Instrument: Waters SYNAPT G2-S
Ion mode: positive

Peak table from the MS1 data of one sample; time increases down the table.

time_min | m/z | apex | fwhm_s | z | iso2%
3.41 | 238.106 | 7.3e2 | 12 | - | -
3.41 | 165.127 | 6.8e2 | 18 | - | -
3.41 | 193.159 | 6.7e2 | 9 | - | -
3.41 | 132.081 | 5.8e2 | 16 | - | -
3.41 | 149.107 | 5.3e2 | 22 | - | -
3.41 | 243.135 | 5.3e2 | 11 | - | -
3.43 | 182.067 | 2.6e3 | 19 | - | -
3.43 | 195.113 | 2.0e3 | 17 | - | -
3.43 | 247.075 | 1.8e3 | 13 | - | -
3.43 | 368.171 | 1.5e3 | 8 | - | -
3.43 | 269.082 | 1.5e3 | 7 | - | -
3.43 | 445.112 | 1.5e3 | 6 | - | -
3.43 | 193.098 | 1.4e3 | 18 | - | -
3.43 | 126.055 | 1.4e3 | 25 | - | -
3.43 | 154.123 | 1.1e3 | 18 | - | -
3.43 | 198.113 | 1.1e3 | 16 | - | -
3.43 | 225.124 | 1.0e3 | 24 | - | -
3.43 | 268.300 | 9.8e2 | 31 | - | -
3.43 | 463.254 | 8.9e2 | 4 | - | -
3.43 | 193.133 | 7.6e2 | 13 | - | -
3.43 | 224.091 | 7.4e2 | 16 | - | -
3.43 | 306.965 | 6.5e2 | 33 | - | -
3.43 | 241.120 | 6.3e2 | 17 | - | -
3.43 | 182.190 | 6.3e2 | 24 | - | -
3.43 | 212.103 | 6.2e2 | 11 | - | -
3.43 | 135.030 | 6.0e2 | 14 | - | -
3.43 | 269.096 | 5.4e2 | 11 | - | -
3.43 | 223.144 | 5.3e2 | 17 | - | -
3.43 | 369.169 | 5.2e2 | 6 | - | -
3.45 | 285.144 | 1.7e3 | 13 | 1 | -
3.45 | 136.076 | 1.4e3 | 20 | - | -
3.45 | 200.128 | 1.4e3 | 8 | - | -
3.45 | 166.086 | 1.2e3 | 23 | - | -
3.45 | 240.269 | 1.2e3 | 39 | - | -
3.45 | 331.133 | 1.1e3 | 8 | - | -
3.45 | 240.122 | 1.1e3 | 21 | - | -
3.45 | 284.331 | 1.1e3 | 34 | - | -
3.45 | 212.092 | 9.4e2 | 19 | - | -
3.45 | 202.107 | 9.3e2 | 13 | - | -
3.45 | 184.043 | 9.1e2 | 16 | - | -
